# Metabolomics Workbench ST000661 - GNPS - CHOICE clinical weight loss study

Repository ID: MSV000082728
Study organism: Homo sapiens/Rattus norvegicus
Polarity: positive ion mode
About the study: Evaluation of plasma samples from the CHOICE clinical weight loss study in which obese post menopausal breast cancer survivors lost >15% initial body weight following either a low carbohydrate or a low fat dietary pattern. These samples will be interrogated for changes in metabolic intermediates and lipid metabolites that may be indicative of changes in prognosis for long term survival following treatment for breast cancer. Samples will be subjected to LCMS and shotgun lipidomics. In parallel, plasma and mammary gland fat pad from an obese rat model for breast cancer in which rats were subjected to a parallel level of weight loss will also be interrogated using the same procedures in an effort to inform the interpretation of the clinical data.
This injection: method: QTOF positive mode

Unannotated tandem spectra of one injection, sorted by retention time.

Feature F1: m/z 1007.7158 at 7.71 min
184.0745 13
813.6832 100
1007.7129 26

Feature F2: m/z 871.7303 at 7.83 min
184.0737 26
813.6832 100
871.7305 12

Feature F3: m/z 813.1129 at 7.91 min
184.0737 100
264.2692 11
265.2770 12
601.6171 17
619.6154 13
629.6132 17
632.6183 21
753.5905 23
753.6187 12
783.1224 17
783.6326 17
794.6757 53
801.6759 22
802.6884 18

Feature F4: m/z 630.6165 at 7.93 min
123.1160 3
149.1325 3
247.2405 3
252.2717 4
257.2437 3
264.2683 32
265.2557 4
282.2834 3
313.2732 39
313.2958 6
339.2902 49
577.5186 44
612.6171 7
630.6135 100

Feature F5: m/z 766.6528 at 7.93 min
184.0721 5
236.2370 8
252.2641 1
264.2677 12
264.2890 1
282.2769 2
368.3864 2
581.5653 2
586.5963 11
588.6110 3
604.5994 8
736.5605 1
764.1816 2
766.6542 100

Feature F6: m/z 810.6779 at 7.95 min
184.0731 84
264.2698 27
612.6036 14
616.5597 5
627.5840 6
630.6198 47
751.5728 6
751.6177 5
792.6714 100
792.7166 5

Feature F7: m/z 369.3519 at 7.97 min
95.0893 4
105.0753 6
121.0933 3
133.1038 5
135.1183 7
147.1192 9
161.1314 11
161.1491 9
163.1477 4
179.1929 6
229.1948 7
233.2326 5
287.2682 3
369.3492 100

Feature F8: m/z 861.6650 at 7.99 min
184.0716 4
667.5347 6
678.6100 6
764.5624 2
764.5741 6
801.5923 7
802.1133 5
802.5688 8
802.6061 13
803.6846 5
823.6726 12
831.6414 9
831.6670 3
861.6619 100

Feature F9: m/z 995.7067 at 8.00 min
184.0728 14
801.6827 100
995.7104 28

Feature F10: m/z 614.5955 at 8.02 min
313.2742 6
314.2788 13
315.2811 5
339.2904 5
340.2905 10
341.2964 8
579.5240 100
597.5356 4

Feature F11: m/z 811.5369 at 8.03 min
184.0733 37
185.0757 4
217.0176 46
262.2567 5
617.5106 100
628.5342 6
631.6112 14
631.6334 6
752.5823 4
752.6007 5
792.6814 10
793.6741 37
811.5419 55

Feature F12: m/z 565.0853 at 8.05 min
195.0366 32
310.9994 6
329.0073 23
353.0386 4
371.0547 100
565.0833 5

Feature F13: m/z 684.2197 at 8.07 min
73.0484 5
147.0660 6
207.0327 12
221.0844 26
267.0012 11
281.0511 14
341.0190 72
355.0694 51
359.0315 6
400.9849 13
429.0874 100
475.0060 7
643.5227 8
682.0007 5

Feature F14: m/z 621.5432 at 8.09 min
262.2534 27
263.2555 15
265.2701 5
280.2626 5
339.2882 51
341.3042 7
341.9330 4
524.3306 5
526.2332 4
602.5941 5
603.0252 6
603.5322 90
603.5862 100
621.5404 51

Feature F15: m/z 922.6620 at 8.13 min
654.6254 5
778.6016 13
837.6796 32
837.7238 2
838.6831 2
863.5941 9
864.6890 1
919.7420 2
922.6677 100

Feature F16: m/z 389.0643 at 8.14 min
116.9687 35
134.9785 5
195.0359 100
371.0534 15
389.0622 4

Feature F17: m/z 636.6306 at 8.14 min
250.2522 14
252.2653 10
264.2711 40
600.6192 37
618.6100 100
618.6549 5

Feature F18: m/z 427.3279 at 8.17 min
136.9280 3
162.9445 32
184.0732 3
222.0185 11
225.2561 18
227.1066 5
249.3054 11
264.2678 8
418.3237 24
427.3312 100

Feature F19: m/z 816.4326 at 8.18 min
125.0014 7
184.0737 100
185.0759 9
797.6698 6
798.6891 4
813.1106 4
814.1066 8

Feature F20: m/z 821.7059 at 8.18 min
184.0745 1
608.6247 3
638.6464 11
762.5611 1
762.6315 23
819.1022 2
821.7022 100

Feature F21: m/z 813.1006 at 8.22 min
125.0023 28
184.0715 100
575.9579 30
619.0219 63
619.0903 94
630.6382 32
632.6448 95

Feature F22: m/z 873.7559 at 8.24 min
184.0737 23
814.5867 7
815.6989 100

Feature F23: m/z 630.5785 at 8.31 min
264.2635 5
266.2885 7
282.2779 2
612.6097 9
612.6228 3
630.5753 100

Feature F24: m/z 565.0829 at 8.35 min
195.0358 31
310.9954 5
329.0063 13
371.0539 100
565.0837 8

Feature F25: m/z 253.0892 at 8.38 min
59.0645 35
116.9687 76
134.9776 5
195.0354 100
253.0894 9

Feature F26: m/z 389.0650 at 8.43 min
116.9687 36
134.9789 4
195.0361 100
371.0532 15
389.0632 4

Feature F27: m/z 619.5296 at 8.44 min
619.2219 10
619.3834 50
619.5271 100
619.5530 5

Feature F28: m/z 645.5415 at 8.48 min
627.0014 1
643.5647 2
645.5371 100

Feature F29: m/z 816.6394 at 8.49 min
116.9683 8
184.0728 61
185.0759 11
195.0362 100
604.5956 7
798.7042 5

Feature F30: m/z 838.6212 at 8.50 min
217.0165 11
644.5929 100
779.6050 14
838.6281 70

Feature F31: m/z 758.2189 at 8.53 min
147.0652 2
207.0316 2
221.0852 4
281.0511 17
326.9669 2
341.0172 8
355.0716 6
359.0275 1
369.1205 1
415.0366 6
429.0891 9
503.1047 15
755.8309 1
758.2196 100

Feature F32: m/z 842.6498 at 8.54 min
116.9681 8
184.0740 7
195.0360 100
782.5846 5

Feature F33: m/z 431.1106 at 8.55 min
116.9686 18
134.9788 7
195.0355 68
237.0827 100

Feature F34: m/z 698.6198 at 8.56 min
277.2103 2
295.2282 5
298.2717 2
369.3498 29
369.3689 4
663.5896 3
680.5992 5
680.6530 6
696.3724 2
698.6185 100

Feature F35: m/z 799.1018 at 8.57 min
217.0180 58
411.0462 100
587.0543 22
605.0746 36
781.0736 9
799.1112 5

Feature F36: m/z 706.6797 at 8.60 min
59.0646 16
262.2471 3
333.2776 3
339.2830 2
385.3451 4
547.4906 2
630.6122 6
648.6278 7
706.6803 100

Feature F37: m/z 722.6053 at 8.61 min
59.0681 5
59.0733 6
282.2798 100
404.3157 11
422.3343 12
581.5356 5
607.5714 5

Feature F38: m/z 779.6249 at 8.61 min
194.0201 7
209.0128 8
221.0503 5
222.0479 8
461.2982 7
462.2886 7
463.3136 5
473.3308 14
474.3215 30
684.6115 8
702.5693 8
743.4451 11
744.6217 100
762.6353 7

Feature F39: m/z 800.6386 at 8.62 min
116.9658 3
134.9724 2
184.0739 48
195.0356 42
217.0138 3
411.0469 4
659.6196 13
737.4271 13
740.5676 8
749.5196 8
756.4405 8
782.0853 8
782.5213 2
800.6281 100

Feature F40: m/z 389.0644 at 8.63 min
116.9688 37
134.9792 5
195.0365 100
371.0550 18
389.0634 5

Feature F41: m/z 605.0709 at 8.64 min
217.0169 100
308.9293 4
411.0454 79
429.0437 5
587.0508 14
605.0729 22

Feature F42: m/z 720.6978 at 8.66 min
59.0655 11
184.0702 4
369.3582 6
579.5341 91
579.5674 7
720.6920 100

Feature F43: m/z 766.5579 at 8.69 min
184.0709 14
308.2961 62
310.3186 5
359.2507 4
361.2746 28
361.3040 6
581.5447 18
625.5063 3
684.6138 7
764.0895 3
766.5535 100

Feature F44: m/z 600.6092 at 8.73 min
250.2551 18
264.2688 36
369.3511 11
565.5237 26
600.6113 100

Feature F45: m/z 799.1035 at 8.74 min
217.0176 52
411.0457 100
587.0540 28
605.0738 27
781.0816 13
799.1028 14

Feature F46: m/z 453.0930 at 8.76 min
217.0175 26
259.0649 100
453.0932 25

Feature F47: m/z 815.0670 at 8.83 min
232.9830 4
324.9070 5
427.0122 59
445.0221 6
603.0299 100
621.0405 90
797.0593 63
815.0679 45

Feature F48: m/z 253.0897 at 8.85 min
59.0645 41
116.9690 76
134.9790 7
195.0363 100
253.0907 11

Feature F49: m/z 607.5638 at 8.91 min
71.0868 1
83.0887 3
217.0118 6
239.1735 7
371.0503 3
413.2636 28
439.1960 2
547.2457 3
547.5246 5
607.5653 100

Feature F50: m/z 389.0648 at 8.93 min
116.9690 38
134.9787 5
195.0364 100
371.0552 17
389.0663 5

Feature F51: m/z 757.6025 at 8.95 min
184.0752 24
195.0375 7
672.6249 100
698.5475 9
716.4613 14
757.6004 77

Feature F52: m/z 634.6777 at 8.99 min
266.2842 78
284.2952 13
368.3884 30
616.6381 100

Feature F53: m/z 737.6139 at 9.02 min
59.0626 5
179.0023 2
432.2922 5
579.5450 1
579.5671 3
646.6832 4
684.5535 1
702.4190 3
702.5780 31
702.6153 1
720.5033 2
720.5734 3
720.5980 5
737.6149 100

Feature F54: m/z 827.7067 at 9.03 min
59.0650 1
184.0723 8
184.0839 2
185.0829 1
217.0178 3
261.2301 3
549.4911 1
551.5067 3
571.4894 4
573.4857 3
573.5094 3
747.2440 1
762.5274 2
827.7039 100

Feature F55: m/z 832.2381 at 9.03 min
221.0846 9
267.0047 3
281.0483 11
341.0171 3
355.0728 29
400.9973 4
415.0374 3
429.0792 4
503.1023 4
521.1370 3
619.0027 5
620.0084 4
638.1543 6
832.2422 100

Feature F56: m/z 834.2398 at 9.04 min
184.0736 8
281.0443 5
283.0568 1
355.0701 16
355.1022 4
356.0759 15
357.0638 22
416.0419 6
417.0381 6
503.0938 5
579.1240 5
834.2459 100

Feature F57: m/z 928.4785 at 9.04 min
59.0623 1
843.4190 10
870.4208 14
871.4103 11
901.4760 26
910.5153 5
928.4775 100

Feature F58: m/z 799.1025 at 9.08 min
217.0178 52
411.0453 100
587.0563 13
605.0745 28
781.0771 5
799.1058 14

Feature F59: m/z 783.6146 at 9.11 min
184.0730 100
185.0748 10
599.5085 6
600.4935 17
724.5032 5
781.1026 11

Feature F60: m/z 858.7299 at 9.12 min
116.9682 2
184.0730 13
195.0358 38
646.6533 2
763.4987 2
793.5540 2
798.4641 2
858.7220 100

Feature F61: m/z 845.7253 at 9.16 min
184.0756 3
221.0470 6
473.3285 12
589.4874 5
617.4891 2
713.5778 4
725.6098 3
743.6220 18
785.6612 18
787.6129 5
803.6857 6
815.6006 2
827.7135 10
845.7162 100

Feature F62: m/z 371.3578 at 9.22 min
116.9685 60
134.9790 6
184.8559 5
195.0358 100
268.9502 14
310.9979 19
329.0079 33
353.0468 7
371.3571 41

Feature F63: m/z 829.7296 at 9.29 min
184.0742 8
261.2205 2
313.2747 2
341.2876 1
551.5055 15
573.4851 18
591.5076 1
601.5193 1
646.5065 1
770.4921 5
811.7093 3
811.7289 2
827.0989 2
829.7201 100

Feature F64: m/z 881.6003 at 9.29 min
195.0347 4
217.0207 5
599.5034 8
687.5670 100
761.5054 7

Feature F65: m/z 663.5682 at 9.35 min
147.1164 2
203.1800 2
247.2413 2
277.2155 6
295.2247 9
369.3517 25
439.2091 10
495.2659 20
551.3303 27
551.3627 3
607.3894 19
645.6691 2
645.7044 2
663.5653 100

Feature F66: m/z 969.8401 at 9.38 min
184.0737 15
195.0359 1
685.5306 1
685.5629 3
687.5908 1
713.6096 2
909.5878 1
909.7154 2
923.7414 1
966.6640 2
966.8086 1
969.8299 100

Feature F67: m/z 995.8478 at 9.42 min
116.9690 1
184.0732 17
195.0356 7
711.5745 1
713.5999 3
741.6113 1
783.7281 1
809.5690 1
935.7001 1
961.1257 1
995.8456 100

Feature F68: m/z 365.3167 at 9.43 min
116.9703 11
145.1041 5
157.1043 6
185.1359 6
195.0367 25
365.3198 100

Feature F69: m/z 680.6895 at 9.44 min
161.1358 8
243.2094 7
251.1699 10
277.2162 8
302.3063 10
312.3235 11
369.3509 33
495.2657 10
551.3301 34
607.3915 15
662.6851 100
663.4603 81
663.5770 12
680.6831 73

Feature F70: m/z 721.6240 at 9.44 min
59.0663 12
184.0741 1
451.2204 6
451.2348 3
580.5316 8
580.5579 1
619.5453 1
623.4999 2
704.5541 2
719.1850 1
721.6196 100

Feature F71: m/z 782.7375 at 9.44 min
184.0730 100
264.2665 8
502.4985 10
599.5004 16
723.4935 10
780.0453 6
780.1076 4
782.7374 54

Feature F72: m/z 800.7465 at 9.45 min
184.0734 41
264.2721 16
479.4081 17
501.3960 8
502.4907 23
520.5193 12
522.5311 6
599.4910 21
723.4812 5
737.4269 9
782.5643 22
782.6907 7
782.7357 89
800.7402 100

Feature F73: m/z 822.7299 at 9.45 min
184.0727 5
526.4983 1
727.6038 2
744.6229 2
745.6030 2
745.6472 1
763.5743 2
787.6672 4
787.7009 3
787.7405 1
792.5323 2
805.6472 2
805.6992 2
822.7272 100

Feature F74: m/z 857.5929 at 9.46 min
195.0345 84
217.0175 7
762.5164 17
773.5326 14
792.5547 18
797.4052 5
797.4443 30
843.6085 22
843.6758 33
857.5999 100

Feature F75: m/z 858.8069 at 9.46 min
195.0372 7
547.4713 89
549.4866 100
575.5045 26
585.4503 6
763.5022 6
773.6123 4
823.6815 5
841.6943 32

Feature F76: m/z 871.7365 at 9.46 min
151.1116 2
195.0356 8
277.2125 9
295.2246 2
547.4681 2
549.4974 4
575.4988 4
577.5186 20
589.4830 26
615.4985 35
871.7300 100

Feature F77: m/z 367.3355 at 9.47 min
59.0655 3
81.0722 16
145.1033 19
367.3389 100

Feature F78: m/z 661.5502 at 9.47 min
293.2101 11
661.5557 100

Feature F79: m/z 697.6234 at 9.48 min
59.0585 5
59.0666 17
195.0360 9
580.5289 32
582.5273 56
697.6191 100

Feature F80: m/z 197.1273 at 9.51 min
53.0437 7
88.9391 22
113.0353 36
113.0512 14
114.9528 15
116.9677 100
117.9732 82
118.9762 7
155.0810 21
197.1291 31

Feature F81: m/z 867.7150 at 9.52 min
521.4406 1
547.4630 1
571.4730 1
572.4724 2
573.4871 16
575.5028 23
596.4763 1
611.4781 1
613.4838 2
782.5520 1
823.6993 1
849.6897 2
850.7054 3
867.7088 100

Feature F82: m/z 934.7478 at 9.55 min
337.2729 2
339.2878 4
599.5014 2
613.4824 4
615.4949 4
621.4820 2
623.5001 44
625.5154 17
647.4990 4
917.7206 14
934.7471 100

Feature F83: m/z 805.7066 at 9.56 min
59.0639 8
474.3279 4
475.3304 4
621.4719 9
622.4933 11
727.6262 8
745.4862 8
745.5164 5
745.6195 29
745.6570 6
746.4872 16
787.5863 7
787.6760 12
805.6974 100

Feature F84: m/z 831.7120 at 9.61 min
59.0641 8
177.1314 1
178.1250 1
184.0743 4
532.4230 3
549.4135 8
648.5006 2
772.5005 2
772.5769 2
814.7012 4
829.0078 1
829.0646 1
831.7164 100

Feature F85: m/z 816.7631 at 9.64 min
517.4227 10
519.4404 100
521.4559 18
545.4558 40
547.4712 7
571.4714 13
573.4870 25
599.5017 51
601.5167 7
781.6709 4
799.6770 32

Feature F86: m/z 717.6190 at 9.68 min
137.1358 3
184.0693 5
357.9769 7
369.3518 41
374.9775 4
717.6188 100

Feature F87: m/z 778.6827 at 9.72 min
221.0475 11
473.3295 12
479.4058 7
507.4371 12
519.4438 6
521.4547 9
522.5225 17
535.4756 11
563.4970 7
577.5193 10
725.5995 6
743.6238 50
761.6263 6
778.6824 100

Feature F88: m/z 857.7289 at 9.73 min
59.0657 3
195.0368 11
559.4626 2
563.4953 3
602.5106 4
762.5030 6
774.5403 5
792.5502 4
797.4645 4
797.5046 5
827.6630 5
840.7172 2
847.6685 26
857.7264 100

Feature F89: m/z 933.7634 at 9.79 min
59.0644 6
573.4755 1
600.4896 1
601.5114 2
739.3809 2
848.6761 12
848.7245 2
873.7002 8
873.7526 1
873.7830 1
875.7007 4
930.8237 1
933.7573 100

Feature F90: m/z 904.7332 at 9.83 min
184.0790 2
195.0333 1
203.1737 1
299.2506 2
559.4651 14
583.4753 3
585.5130 3
627.5333 3
645.4853 3
649.5166 4
863.6050 2
886.8091 8
887.7608 2
904.7244 100

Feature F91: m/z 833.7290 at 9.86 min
59.0644 5
184.0765 2
535.4674 2
538.4829 3
573.4924 2
575.4963 3
576.5078 2
650.5137 4
773.5915 3
774.5081 2
799.6193 2
815.6652 5
816.6956 3
833.7294 100
